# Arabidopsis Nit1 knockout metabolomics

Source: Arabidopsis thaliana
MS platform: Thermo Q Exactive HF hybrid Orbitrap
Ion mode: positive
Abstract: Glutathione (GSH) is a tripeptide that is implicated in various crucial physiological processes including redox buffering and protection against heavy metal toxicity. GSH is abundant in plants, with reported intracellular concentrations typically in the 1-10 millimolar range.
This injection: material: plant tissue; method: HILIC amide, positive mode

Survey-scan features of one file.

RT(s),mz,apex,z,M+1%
72,416.0660,5.3e6,1,15
72,88.0758,4.7e6,1,5
72,144.9824,2.7e6,-,-
72,418.0815,2.1e6,-,-
72,179.0739,5.3e6,-,-
72,321.1670,2.0e6,-,-
72,272.2224,1.3e6,-,-
73,158.0964,3.0e6,-,-
73,184.0195,8.3e6,-,-
73,221.0923,8.1e6,1,13
73,191.1214,6.1e6,1,11
73,146.5506,1.1e6,-,-
73,147.0605,4.5e6,-,-
73,65.0059,1.9e6,-,-
73,85.0108,1.7e6,-,-
73,117.0370,1.7e6,-,-
73,145.1198,1.3e6,-,-
73,219.1053,1.1e6,-,-
74,63.9982,2.5e6,-,-
74,82.0652,2.3e6,-,-
74,81.0336,1.9e6,-,-
74,75.0264,1.7e6,-,-
74,245.1323,1.2e6,-,-
75,149.0743,5.4e6,-,-
75,210.0619,1.1e6,-,-
75,334.0706,1.2e6,-,-
76,175.0868,4.7e6,-,-
76,130.0654,1.4e6,-,-
76,792.5628,4.5e6,1,53
76,160.0759,3.9e6,-,-
76,152.1283,2.1e6,-,-
76,135.1016,1.6e6,-,-
76,157.0837,1.2e6,-,-
76,102.0551,1.2e6,-,-
76,615.4558,1.0e6,-,-
77,266.1730,2.0e6,-,-
77,282.1470,2.0e6,-,-
77,585.4521,2.4e6,1,40
78,149.0633,4.6e6,-,-
78,88.0758,3.7e6,-,-
78,118.0652,1.9e6,-,-
78,785.4611,1.9e6,1,47
78,116.0707,1.6e6,-,-
78,139.0868,1.6e6,1,8
78,769.4868,1.2e6,1,51
78,227.1757,8.1e6,1,13
78,144.9824,3.2e6,-,-
78,236.1140,2.6e6,-,-
78,104.0708,2.5e6,-,-
78,259.1479,1.3e6,1,22
78,92.0370,1.0e6,-,-
79,172.0970,1.3e6,1,10
79,191.0817,1.3e6,-,-
79,212.1649,8.0e6,1,12
79,142.0865,2.1e6,1,8
79,252.1573,1.1e6,-,-
80,421.0536,2.2e6,-,-
80,200.1284,1.8e6,-,-
80,167.0817,1.2e6,-,-
81,374.0642,3.6e6,-,-
81,160.0758,1.5e6,-,-
81,366.0768,1.5e6,-,-
81,282.0290,1.3e6,-,-
81,193.1260,8.7e6,1,8
81,250.0028,4.0e6,-,-
81,198.1491,3.8e6,-,-
81,216.1597,3.2e6,-,-
81,135.0476,2.5e6,-,-
81,207.0767,1.1e6,-,-
81,237.0873,9.1e6,1,10
81,96.0445,5.9e6,-,-
81,142.1229,5.0e6,-,-
81,102.0551,4.1e6,1,10
81,209.0811,3.4e6,1,11
81,114.0552,3.0e6,-,-
81,124.1123,2.1e6,-,-
81,224.0236,1.8e6,-,-
81,153.0912,1.8e6,-,-
81,152.1072,1.6e6,-,-
81,130.0864,1.6e6,-,-
81,184.1335,1.5e6,-,-
81,203.1103,1.5e6,-,-
81,176.0708,1.5e6,-,-
81,125.0963,1.3e6,-,-
81,125.0711,1.3e6,-,-
81,107.0857,1.2e6,-,-
81,241.1186,1.1e6,-,-
81,258.1704,1.1e6,-,-
82,335.1606,9.3e6,1,17
82,294.0291,8.4e6,-,-
82,180.0691,6.7e6,-,-
82,306.0977,5.7e6,-,-
82,219.0767,3.0e6,-,-
82,132.1020,2.5e6,-,-
82,130.0653,2.3e6,-,-
82,154.0976,2.1e6,-,-
82,178.0357,2.1e6,1,7
82,212.0234,1.6e6,-,-
82,182.0815,1.5e6,-,-
82,252.0183,1.4e6,-,-
82,137.0599,1.3e6,-,-
82,438.1763,1.3e6,-,-
82,128.1071,1.2e6,-,-
82,139.0755,1.2e6,-,-
82,155.0816,1.1e6,-,-
82,156.1021,4.8e6,-,-
82,321.1482,3.2e6,-,-
82,251.0886,2.8e6,-,-
82,174.1127,2.7e6,1,16
82,97.0398,2.5e6,-,-
82,191.0852,2.2e6,-,-
82,303.1352,1.3e6,-,-
82,195.9922,1.1e6,-,-
82,266.0341,1.1e6,-,-
83,264.1081,3.3e6,-,-
83,194.0671,3.0e6,-,-
83,762.5279,2.9e6,1,42
83,159.1130,2.0e6,-,-
83,575.5040,1.2e6,-,-
83,764.5429,1.1e6,1,31
83,60.0447,1.0e6,-,-
83,571.4727,4.5e6,1,40
83,760.5129,4.5e6,1,45
83,229.0709,4.3e6,-,-
83,212.1495,3.8e6,1,7
83,207.0654,3.4e6,1,13
83,573.4885,3.3e6,1,39
83,610.2136,3.3e6,1,29
83,118.0652,1.9e6,-,-
83,549.4885,1.8e6,1,37
83,579.5353,1.7e6,1,45
83,192.0769,1.6e6,-,-
83,162.0584,1.4e6,-,-
83,593.1869,1.3e6,1,28
83,743.4868,1.2e6,1,36
84,84.0445,8.1e6,1,5
84,256.1757,7.9e6,1,11
84,144.9823,4.4e6,-,-
84,374.1448,2.7e6,1,18
84,283.1754,2.6e6,-,-
84,365.1711,1.7e6,1,21
84,354.0679,6.2e6,1,15
84,524.1769,1.3e6,1,28
84,102.1279,5.0e6,-,-
85,221.0923,7.2e6,1,12
85,388.2545,5.6e6,1,16
85,89.0710,4.5e6,-,-
85,279.1377,3.1e6,1,11
85,130.1592,2.3e6,-,-
85,164.0741,2.3e6,1,7
85,149.0745,2.2e6,1,6
85,111.0554,1.2e6,-,-
85,151.0966,1.2e6,-,-
85,61.0399,1.4e6,-,-
85,79.0213,1.1e6,-,-
86,432.2808,3.0e6,1,23
86,72.0445,1.6e6,-,-
86,168.1232,9.2e6,1,6
86,191.0817,7.7e6,1,11
86,189.0526,1.5e6,-,-
86,476.3071,1.3e6,1,23
86,229.0377,1.1e6,1,11
87,79.0213,9.1e6,1,3
87,181.0973,1.3e6,1,9
87,128.0707,1.1e6,-,-
87,88.0758,4.1e6,-,-
87,194.0307,1.1e6,-,-
89,218.0073,1.1e6,1,9
89,252.0184,2.8e6,1,8
90,203.1103,2.0e6,1,10
90,209.0777,1.1e6,-,-
91,118.0864,2.0e6,1,7
92,61.0399,1.2e6,-,-
93,118.0653,1.7e6,-,-
94,166.0357,1.9e6,1,5
96,116.0708,1.9e6,1,7
97,191.0817,6.7e6,1,9
97,103.9556,2.5e6,-,-
97,174.1127,2.4e6,1,9
97,169.0973,2.5e6,1,9
97,116.0708,1.9e6,1,6
98,121.9663,2.3e6,-,-
98,470.2027,1.4e6,1,26
98,105.9539,1.3e6,-,-
98,126.0551,1.0e6,1,9
98,104.0708,3.0e6,1,5
98,118.0652,1.8e6,-,-
99,137.0633,1.1e6,-,-
99,88.0758,3.9e6,-,-
99,151.0790,3.7e6,1,7
99,322.0926,1.6e6,1,15
101,121.0398,6.3e6,1,8
101,633.2928,1.3e6,1,40
102,118.0653,1.8e6,-,-
102,96.0445,1.2e6,-,-
102,61.0400,1.2e6,-,-
103,290.0697,2.0e6,1,13
106,116.0708,1.9e6,-,-
106,225.1349,1.6e6,1,12
107,87.0555,4.3e6,1,4
107,100.0758,8.9e6,-,-
107,206.1213,5.7e6,1,10
107,88.0759,3.7e6,-,-
110,118.0653,1.7e6,-,-
110,278.1504,1.2e6,1,14
110,387.2020,1.2e6,1,21
111,535.1819,3.9e6,1,29
111,808.3034,3.4e6,1,45
113,163.1330,2.1e6,-,-
114,119.0527,1.7e6,1,7
114,303.1344,2.5e6,1,17
115,88.0758,3.8e6,-,-
115,146.0813,2.1e6,1,7
116,122.0966,5.0e6,1,8
116,168.0657,1.1e6,1,10
116,91.0544,1.3e6,-,-
117,88.0758,3.4e6,-,-
118,144.1748,1.2e6,-,-
119,146.0635,4.6e6,-,-
119,179.0703,1.8e6,-,-
119,202.1262,1.7e6,-,-
119,180.1021,1.4e6,-,-
120,118.0652,6.9e6,-,-
120,119.0493,1.2e6,-,-
120,91.0543,5.1e6,1,8
120,155.0703,4.4e6,-,-
120,137.0599,3.2e6,1,11
120,105.0336,1.4e6,-,-
120,95.0492,1.4e6,1,6
121,147.0442,6.5e6,-,-
121,118.0653,7.5e6,1,9
121,109.0432,5.7e6,-,-
121,133.1013,5.2e6,1,12
121,109.0456,3.7e6,-,-
121,137.0963,3.7e6,1,10
121,419.1554,3.1e6,1,18
121,109.2940,1.1e6,-,-
121,420.2232,1.1e6,1,20
122,144.9823,8.8e6,-,-
122,179.0740,4.2e6,1,8
122,161.0632,3.4e6,1,8
122,123.0442,2.1e6,1,9
122,67.0544,1.2e6,-,-
122,225.0759,2.4e6,1,10
123,127.1231,1.0e6,-,-
124,146.9805,5.2e6,-,-
124,88.0758,4.0e6,-,-
124,161.0633,2.8e6,-,-
124,146.0603,1.6e6,-,-
124,207.0767,1.3e6,1,14
125,223.1331,8.4e6,1,12
125,369.1913,3.3e6,1,25
125,174.0552,1.4e6,-,-
125,335.1606,1.4e6,-,-
125,142.9998,1.1e6,-,-
126,392.0747,2.9e6,1,17
126,123.0805,1.5e6,-,-
126,376.1007,1.2e6,1,22
126,302.1602,4.8e6,1,16
127,86.0602,3.8e6,1,5
127,146.0813,3.8e6,1,8
127,189.1276,4.2e6,-,-
127,425.1577,3.5e6,-,-
127,432.2597,1.6e6,-,-
127,142.9998,1.5e6,-,-
128,409.1837,1.8e6,1,20
128,136.0618,1.8e6,-,-
128,165.1276,6.7e6,1,12
128,387.2018,5.7e6,1,22
128,102.1279,5.0e6,-,-
128,285.0972,3.5e6,1,13
128,183.1382,3.4e6,1,11
128,226.1521,3.3e6,-,-
128,86.0602,2.7e6,-,-
128,147.1169,2.7e6,-,-
128,180.0868,2.2e6,1,8
128,149.0963,2.2e6,1,13
128,123.0806,2.2e6,-,-
128,167.1068,1.7e6,1,11
129,101.0599,1.2e6,-,-
129,105.0701,1.1e6,-,-
129,136.0619,7.8e6,1,6
129,155.1544,3.5e6,1,10
129,149.1327,2.4e6,1,14
129,135.0805,2.0e6,1,12
129,360.0191,1.7e6,-,-
130,409.1628,3.7e6,1,24
130,107.0857,3.4e6,1,8
130,195.0622,2.1e6,-,-
130,393.1888,2.1e6,1,19
130,74.5225,2.0e6,-,-
130,280.1394,1.9e6,1,12
130,121.1013,1.7e6,1,7
130,416.2647,1.6e6,1,21
130,438.0942,1.3e6,-,-
130,74.5239,1.3e6,-,-
130,437.1215,1.3e6,-,-
130,245.1023,1.2e6,-,-
130,256.9841,1.1e6,-,-
130,263.1129,1.1e6,-,-
130,310.1323,1.4e6,-,-
131,103.9556,1.6e6,-,-
131,121.9663,1.4e6,-,-
131,217.1736,1.7e6,-,-
131,102.0550,1.3e6,-,-
133,146.9805,7.6e6,-,-
133,170.1177,7.1e6,-,-
133,366.2127,5.5e6,1,15
133,319.1504,4.9e6,1,14
133,188.1284,3.5e6,-,-
133,197.1175,3.0e6,1,13
133,376.1971,3.0e6,1,19
133,207.1019,2.3e6,-,-
133,187.1331,1.8e6,-,-
133,385.1861,1.3e6,-,-
133,169.1225,1.1e6,-,-
133,268.1394,1.3e6,-,-
134,266.1602,1.1e6,-,-
135,336.2021,2.4e6,1,16
135,175.1484,2.3e6,1,11
135,533.2422,1.7e6,1,23
135,197.0924,1.6e6,-,-
135,269.1023,1.5e6,-,-
135,139.1119,1.3e6,-,-
135,182.0815,1.3e6,-,-
137,173.0712,9.3e6,1,19
137,431.3929,6.9e6,1,27
137,239.1281,2.4e6,1,15
137,380.1819,1.5e6,1,20
137,227.1280,1.4e6,-,-
137,133.0524,1.4e6,-,-
137,373.0801,1.4e6,-,-
138,288.1446,6.2e6,1,13
138,223.1332,4.8e6,-,-
138,418.2078,4.6e6,1,18
138,186.0764,3.2e6,-,-
138,345.1451,2.8e6,1,19
138,184.0607,2.6e6,-,-
138,282.1551,2.5e6,1,13
138,156.0657,1.7e6,-,-
138,202.1076,1.3e6,-,-
138,528.2812,1.2e6,-,-
138,189.0760,1.1e6,-,-
138,146.0603,1.0e6,-,-
138,103.0578,3.4e6,-,-
140,224.0768,7.6e6,-,-
140,130.1592,7.1e6,1,8
140,243.0978,2.7e6,1,13
140,363.1560,1.6e6,-,-
140,402.2128,1.1e6,1,19
140,192.0869,1.1e6,-,-
140,116.1435,1.4e6,-,-
141,207.1785,1.3e6,-,-
142,176.0708,5.6e6,1,9
142,290.0697,3.8e6,1,14
142,159.0952,2.4e6,-,-
142,283.1215,2.3e6,1,13
142,121.0683,1.8e6,-,-
142,170.0814,1.8e6,1,9
142,183.0655,1.5e6,-,-
142,362.1450,1.3e6,-,-
142,300.1480,1.1e6,-,-
142,179.0375,1.1e6,-,-
142,403.3616,8.4e6,1,23
142,242.0873,3.5e6,1,9
142,196.0642,2.9e6,-,-
142,535.1818,1.9e6,1,30
142,189.0396,1.4e6,-,-
142,188.0920,1.4e6,-,-
142,209.0811,1.3e6,-,-
144,103.0577,2.7e6,-,-
145,266.1602,3.4e6,1,10
145,368.0837,2.3e6,1,17
145,218.1291,1.3e6,-,-
145,388.2005,5.4e6,1,18
145,381.1146,1.9e6,1,13
145,316.1395,1.6e6,1,12
145,346.0773,1.5e6,1,16
145,145.0497,1.5e6,-,-
145,240.0950,1.8e6,-,-
146,149.1367,2.0e6,-,-
147,375.3302,7.3e6,1,27
147,116.0708,3.3e6,-,-
147,147.0443,2.3e6,-,-
147,310.0240,2.3e6,1,12
147,322.1864,1.6e6,-,-
148,257.1022,5.6e6,1,14
148,118.0653,4.8e6,-,-
148,155.0704,3.7e6,-,-
148,298.1863,3.4e6,1,9
148,164.0741,2.9e6,-,-
148,91.0544,2.8e6,-,-
148,254.1390,2.8e6,1,12
148,464.2131,2.4e6,1,21
148,101.0598,2.2e6,-,-
148,137.0599,2.1e6,-,-
148,109.0432,1.9e6,-,-
148,120.0446,1.8e6,-,-
148,441.1370,1.7e6,-,-
148,457.1110,1.4e6,-,-
